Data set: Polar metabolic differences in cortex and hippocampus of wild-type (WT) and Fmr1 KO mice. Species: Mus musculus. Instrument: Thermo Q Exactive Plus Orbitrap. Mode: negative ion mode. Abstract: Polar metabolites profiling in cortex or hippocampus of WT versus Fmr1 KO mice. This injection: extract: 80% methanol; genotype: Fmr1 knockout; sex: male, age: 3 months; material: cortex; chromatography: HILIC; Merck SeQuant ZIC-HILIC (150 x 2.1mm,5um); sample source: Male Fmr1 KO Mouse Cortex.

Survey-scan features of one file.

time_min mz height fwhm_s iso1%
8.32 89.042 9.9e5 7 -
8.32 124.000 5.2e5 7 -
8.32 144.066 4.2e5 13 -
8.32 170.045 3.8e5 11 -
8.32 333.050 6.9e5 10 -
8.34 145.061 5.3e7 16 0
8.34 127.050 5.5e6 16 6
8.34 128.034 4.1e6 11 -
8.34 146.064 3.3e6 13 10
8.34 161.045 2.0e6 8 -
8.34 115.002 9.7e5 6 -
8.34 76.969 8.8e5 66 -
8.34 102.055 8.2e5 14 -
8.34 115.075 3.4e5 112 -
8.35 471.071 4.3e6 10 14
8.35 261.073 6.8e5 9 9
8.37 109.040 5.8e5 18 -
8.37 787.118 4.7e5 11 -
8.37 106.040 3.7e5 10 -
8.39 93.033 1.4e6 11 -
8.39 200.056 5.4e5 27 -
8.41 79.956 6.3e6 6 -
8.41 131.045 5.8e5 17 -
8.42 379.069 4.0e5 13 -
8.46 87.007 3.2e6 8 6
8.46 124.001 1.8e6 10 -
8.46 175.015 9.3e5 11 -
8.46 130.050 8.3e5 4 -
8.46 124.000 7.2e5 13 -
8.46 196.028 5.3e5 21 -
8.46 81.952 4.7e5 20 -
8.46 175.013 3.5e5 8 -
8.46 145.051 3.4e5 6 -
8.47 359.043 1.2e7 14 13
8.49 358.047 3.0e6 14 -
8.49 124.011 2.0e6 18 12
8.49 351.057 1.0e6 10 18
8.49 271.004 1.0e6 20 -
8.49 124.012 7.9e5 17 -
8.49 123.992 7.0e5 14 -
8.49 124.051 6.0e5 14 -
8.49 250.026 5.0e5 8 -
8.49 175.034 3.9e5 13 -
8.49 130.086 3.8e5 75 -
8.49 123.996 3.7e5 10 -
8.49 71.012 3.7e5 8 -
8.51 79.956 7.9e6 13 -
8.51 125.006 2.1e6 17 -
8.51 102.055 2.0e6 8 -
8.51 93.033 1.4e6 4 -
8.51 149.986 1.4e6 16 -
8.51 251.018 9.5e5 12 6
8.51 499.052 3.8e6 11 12
8.51 624.067 1.3e6 10 15
8.53 124.006 2.6e8 20 2
8.53 175.024 1.5e8 14 7
8.53 249.022 1.1e7 14 -
8.53 300.040 5.0e6 14 11
8.53 87.007 3.9e6 10 -
8.53 174.016 1.0e6 17 -
8.53 125.003 9.6e5 20 -
8.53 374.037 7.6e5 11 -
8.53 93.972 6.8e5 14 -
8.53 106.980 6.7e5 18 -
8.53 749.082 6.2e5 10 -
8.53 361.047 3.4e5 14 15
8.56 115.002 8.1e6 17 4
8.56 114.018 2.4e6 7 -
8.56 78.958 1.4e6 8 -
8.56 113.023 4.4e5 13 -
8.56 167.996 4.0e5 14 -
8.58 89.023 6.7e6 6 -
8.58 126.010 1.5e6 10 -
8.58 124.020 5.7e5 10 -
8.58 71.012 4.0e5 11 -
8.60 350.073 1.2e6 15 -
8.63 112.050 1.8e6 6 -
8.65 431.091 6.4e6 24 14
8.67 89.023 6.6e6 11 -
8.67 112.039 2.1e6 8 -
8.67 93.033 1.5e6 11 -
8.70 94.979 2.1e6 13 -
8.70 174.032 2.1e6 8 -
8.70 308.072 1.6e6 21 -
8.70 174.028 8.4e5 21 -
8.70 308.081 4.7e5 22 -
8.72 152.534 5.1e5 18 -
8.74 306.077 3.6e7 24 10
8.74 78.958 2.6e6 11 -
8.74 225.099 9.5e5 20 -
8.77 114.018 7.7e6 11 -
8.77 174.033 2.6e6 11 -
8.77 174.055 4.0e5 13 -
8.77 174.023 3.9e5 18 -
8.79 112.039 2.9e6 7 -
8.79 174.114 7.0e5 7 -
8.80 272.089 9.3e5 24 13
8.81 88.039 1.1e7 13 -
8.81 110.984 1.2e6 27 -
8.81 104.034 9.3e5 25 -
8.81 174.052 6.7e5 17 -
8.81 146.039 4.4e5 16 -
8.84 102.055 1.1e7 25 5
8.84 182.058 1.2e6 23 -
8.84 244.059 4.6e5 21 -
8.86 174.040 4.5e8 27 7
8.86 146.045 7.2e7 24 0
8.86 130.050 3.4e7 25 5
8.86 114.018 9.3e6 17 5
8.86 214.048 5.7e6 20 6
8.86 96.968 1.5e6 24 -
8.86 74.023 5.8e5 20 -
8.86 134.046 5.3e5 58 -
8.86 168.027 4.8e5 25 -
8.86 196.022 3.9e5 21 -
8.86 121.028 3.8e5 17 -
8.88 128.034 1.3e7 25 6
8.88 156.029 5.5e6 25 6
8.88 175.037 1.7e6 28 -
8.88 93.033 1.3e6 10 -
8.88 96.992 3.5e5 23 -
8.91 176.044 4.5e6 28 9
8.91 147.048 4.1e6 24 2
8.91 112.050 1.4e6 16 -
8.91 146.049 8.8e5 17 -
8.91 174.058 5.6e5 8 -
8.91 146.052 4.8e5 10 -
8.91 71.012 4.3e5 8 -
8.93 89.023 5.7e6 7 -
8.93 174.025 5.0e5 10 -
8.96 174.115 8.1e5 16 -
8.96 173.964 8.0e5 17 -
8.98 88.039 1.3e7 7 4
8.98 93.033 1.3e6 10 -
8.98 146.039 3.6e5 10 -
8.98 371.071 3.8e5 17 -
9.00 94.979 1.9e6 6 -
9.00 133.032 1.6e6 11 -
9.00 247.039 4.5e5 18 12
9.00 174.055 4.2e5 17 -
9.03 89.023 7.1e6 18 -
9.03 160.060 6.2e5 20 -
9.03 300.049 6.1e5 21 16
9.07 239.115 1.8e6 17 11
9.07 131.082 3.4e5 14 -
9.10 132.029 4.3e7 23 4
9.10 426.023 1.5e7 22 11
9.10 78.958 2.3e6 9 -
9.10 211.001 3.8e5 16 -
9.12 171.006 2.3e6 17 6
9.12 186.040 5.2e5 18 -
9.12 154.011 3.5e5 16 -
9.12 73.028 3.5e5 9 -
9.12 428.027 1.2e6 21 11
9.17 487.101 8.5e5 17 16
9.19 606.075 1.3e7 19 20
9.19 273.038 8.5e6 19 8
9.19 323.029 6.7e6 20 10
9.19 274.105 3.0e6 20 11
9.19 102.055 1.3e6 16 -
9.22 613.140 1.0e6 24 23
9.22 597.075 5.5e5 14 16
9.24 302.534 5.6e5 19 23
9.26 168.990 4.1e6 24 4
9.26 78.958 3.1e6 7 -
9.26 443.036 1.4e6 13 12
9.26 73.028 6.5e5 9 5
9.26 398.956 4.5e5 13 10
9.27 246.968 4.5e5 16 -
9.29 493.027 1.9e6 14 15
9.29 124.006 8.0e5 7 -
9.29 344.039 4.5e5 19 12
9.29 338.989 2.6e6 20 -
9.31 117.018 5.9e6 20 5
9.31 94.979 2.2e6 43 -
9.31 76.969 8.4e5 9 -
9.31 106.040 6.7e5 7 -
9.33 78.958 4.2e6 4 -
9.36 147.029 5.9e6 20 6
9.36 129.018 2.0e6 22 6
9.43 89.023 5.7e6 14 -
9.46 78.958 1.1e7 7 -
9.46 102.055 9.7e5 12 -
9.46 361.018 8.3e5 12 11
9.46 87.007 5.2e5 27 -
9.48 96.968 1.2e7 9 -
9.48 399.010 1.1e6 10 10
9.48 191.019 1.1e6 23 8
9.50 275.125 3.8e5 19 -
9.51 347.040 3.4e6 20 -
9.53 266.968 5.7e5 10 -
9.53 281.031 4.7e5 16 4
9.55 78.958 2.3e7 7 -
9.55 140.011 1.5e7 19 2
9.55 348.044 3.6e5 20 -
9.58 445.017 5.4e5 12 14
9.60 239.034 5.5e5 16 -
9.60 219.978 4.9e5 14 -
9.60 229.012 5.0e6 19 -
9.62 89.023 5.2e6 4 -
9.62 237.989 2.4e6 13 2
9.62 326.989 9.9e5 16 6
9.67 102.055 1.3e6 7 -
9.67 112.050 1.2e6 9 6
9.67 322.045 9.1e5 20 -
9.70 96.968 4.9e7 7 0
9.72 78.958 3.8e7 9 0
9.72 158.924 2.3e6 16 -
9.72 93.033 1.3e6 12 -
9.74 96.968 5.4e7 9 0
9.74 78.958 3.6e7 13 0
9.74 194.946 2.2e7 17 -
9.74 176.935 2.1e7 17 -
9.74 292.924 1.8e6 18 -
9.74 134.016 1.0e6 7 -
9.74 76.969 6.7e5 13 -
9.74 216.928 5.0e5 27 -
9.77 106.040 4.0e5 6 -
9.77 196.950 3.4e5 17 -
9.79 414.846 4.5e6 13 5
9.79 512.823 1.5e6 13 5
9.82 314.906 3.9e5 20 -
9.84 71.012 4.0e5 6 -
9.84 221.060 3.9e5 14 -
9.86 435.119 5.0e5 23 -
9.91 133.013 4.3e7 20 4
9.91 115.002 6.1e6 19 5
9.91 106.040 1.3e6 4 -
9.91 275.022 7.2e5 13 10
9.94 78.958 2.0e7 11 -
9.94 445.053 3.3e6 16 12
9.94 333.059 5.0e5 25 14
9.94 238.977 5.0e5 10 4
9.94 71.012 5.0e5 9 -
9.96 93.033 1.2e6 11 -
9.96 102.055 8.8e5 7 -
9.96 199.001 4.1e5 17 -
9.98 89.023 5.5e6 13 -
9.98 94.979 1.9e6 21 -
9.98 334.880 8.9e5 25 5
9.98 76.969 7.0e5 9 -
10.01 535.038 7.9e5 14 18
10.01 289.033 7.1e5 14 -
10.01 319.044 6.0e5 14 -
10.01 320.067 3.4e5 10 -
10.03 402.995 5.1e6 16 10
10.03 505.989 3.7e6 21 12
10.03 560.141 1.8e6 13 20
10.03 254.913 1.7e6 11 -
10.03 236.902 1.6e6 11 -
10.03 321.063 1.4e6 10 11
10.05 277.033 8.4e5 11 7
10.08 179.055 1.5e7 17 6
10.08 161.045 1.4e6 17 9
10.08 174.946 9.7e5 14 -
10.10 565.048 2.0e7 15 17
10.10 102.055 9.2e5 7 -
10.13 89.023 4.7e6 7 -
10.13 96.008 3.5e5 4 -
10.15 303.083 2.5e7 26 12
10.15 285.073 1.4e7 27 12
10.15 401.060 5.3e6 18 13
10.15 395.064 9.7e5 13 -
10.15 443.017 7.5e5 27 -
10.15 76.969 6.5e5 7 -
10.15 473.082 5.3e5 15 18
10.15 106.040 4.9e5 4 -
10.17 174.040 1.7e7 4 -
10.17 135.029 7.7e6 21 4
10.17 175.024 2.5e6 6 -
10.17 124.006 1.8e6 4 -
10.17 146.045 1.6e6 7 -
10.17 130.050 1.3e6 4 -
10.17 128.034 1.2e6 34 6
10.17 88.039 1.0e6 6 -
10.17 207.014 9.6e5 23 9
10.17 115.002 9.2e5 6 -
10.17 102.055 9.0e5 6 -
10.17 346.056 6.8e5 3 11
10.17 132.029 6.7e5 6 -
10.20 184.985 2.1e6 29 4
10.20 96.008 3.4e5 9 -
10.25 106.040 8.2e5 11 -
10.25 112.050 8.1e5 7 -
10.25 76.969 7.1e5 4 -
10.27 362.051 1.4e7 19 11
10.27 94.979 2.0e6 29 -
10.27 180.521 5.0e5 17 -
10.29 93.033 1.4e6 148 -
10.32 78.958 2.5e6 19 -
10.34 89.023 5.2e6 13 -
10.34 112.050 9.5e5 14 -
10.37 425.081 6.8e5 20 -
10.37 607.175 5.8e5 18 26
10.37 241.059 5.4e5 21 7
10.39 76.969 7.0e5 9 -
10.39 489.077 2.2e6 20 16
10.39 563.114 1.7e6 20 20
10.41 174.040 5.4e6 6 -
10.41 175.024 9.7e5 6 -
10.41 130.050 4.3e5 6 -
10.42 535.085 3.5e5 24 -
10.44 102.055 9.6e5 147 -
10.46 275.089 3.6e6 20 11
10.46 205.035 1.5e6 22 8
10.47 259.022 4.4e6 36 7
10.49 133.013 9.3e5 10 -
10.51 241.012 4.2e5 17 -
10.58 89.023 4.2e6 9 -
10.58 289.068 9.2e5 14 13
10.58 271.057 6.6e5 13 11
10.58 471.066 3.4e5 14 18
10.61 112.050 6.8e5 7 -
10.63 78.958 1.8e6 6 -
10.68 106.040 1.3e6 13 -
10.68 112.050 7.4e5 6 7
10.68 107.035 4.3e5 7 -
10.68 132.056 3.7e5 12 -
10.70 353.005 3.2e6 19 8
10.70 175.998 3.4e5 17 -
10.75 78.958 2.0e6 9 -
10.80 166.974 1.1e6 22 4
10.82 611.145 6.1e6 19 26
10.82 305.069 1.2e6 19 -
10.82 236.023 6.8e5 15 9
10.85 96.968 1.4e6 12 -
10.85 107.035 7.2e5 17 -
10.90 112.050 8.4e5 15 4
10.92 261.073 6.4e5 16 11
10.92 109.040 3.6e5 31 -
10.92 588.076 3.5e5 19 19
10.95 275.018 4.8e5 19 7
10.97 94.979 1.8e6 9 -
10.97 106.040 1.3e6 12 -
10.97 96.959 9.5e5 7 -
10.99 89.023 4.3e6 9 -
11.04 96.968 1.2e6 10 -
11.04 264.952 5.7e5 28 -
11.05 442.017 3.1e6 19 11
11.05 294.993 4.7e5 26 6
11.09 85.028 3.6e5 4 -
11.10 336.016 4.8e5 18 9
11.12 76.969 6.8e5 6 -
11.12 87.007 4.8e5 16 -
11.16 129.018 7.9e5 23 7
11.19 191.019 3.9e7 26 7
11.19 111.008 4.9e6 26 -
11.19 89.023 3.9e6 12 -
11.19 173.008 1.1e6 23 -
11.19 87.007 5.2e5 12 -
11.21 96.959 1.7e6 22 -
11.21 112.050 6.0e5 6 -
11.24 96.968 1.0e6 7 -
11.26 138.970 4.9e5 25 -
11.31 112.050 6.0e5 9 -
11.33 94.979 2.1e6 79 -
11.33 205.035 1.0e6 17 9
11.34 230.529 9.6e5 19 4
11.36 96.968 9.1e5 23 -
11.36 604.071 9.1e5 17 19
11.38 462.067 1.5e6 19 16
11.62 112.050 6.2e5 10 -
11.70 338.989 3.4e6 19 7
11.70 360.971 3.8e5 18 -
11.77 89.023 4.0e6 9 -
11.77 106.040 5.1e5 6 -
11.79 320.978 5.7e5 16 8
11.84 112.050 8.4e5 10 -
11.99 579.028 4.4e5 18 -
12.01 521.984 6.0e5 20 -
12.01 129.018 5.3e5 19 7
12.01 237.007 4.5e5 15 8
12.04 89.023 3.4e6 23 -
12.11 106.040 1.2e6 6 -
12.11 107.035 5.3e5 6 -
12.13 78.958 6.2e5 15 -
12.16 96.968 6.7e5 10 -
12.21 89.023 3.3e6 15 -
12.31 96.968 6.4e5 7 -
12.33 106.040 1.1e6 12 7
12.35 107.035 5.2e5 13 -
12.52 89.023 3.6e6 15 -
12.55 78.958 4.8e5 10 -
12.57 106.040 1.2e6 7 -
12.60 96.968 5.6e5 7 -
12.60 320.062 3.3e6 16 12
12.60 302.052 2.5e6 16 12
12.62 240.051 6.8e5 16 12
12.62 342.044 3.5e5 16 15
12.64 145.097 2.9e6 23 8
12.64 78.958 4.1e5 4 -
12.69 89.023 3.4e6 16 -
12.69 94.979 2.1e6 25 -
12.69 112.050 6.5e5 25 -
12.74 96.968 5.7e5 7 -
12.77 106.040 1.4e6 12 7
12.77 109.039 3.7e5 22 -
12.77 132.056 3.5e5 13 -
12.79 94.979 2.2e6 7 -
12.84 102.055 6.7e5 29 -
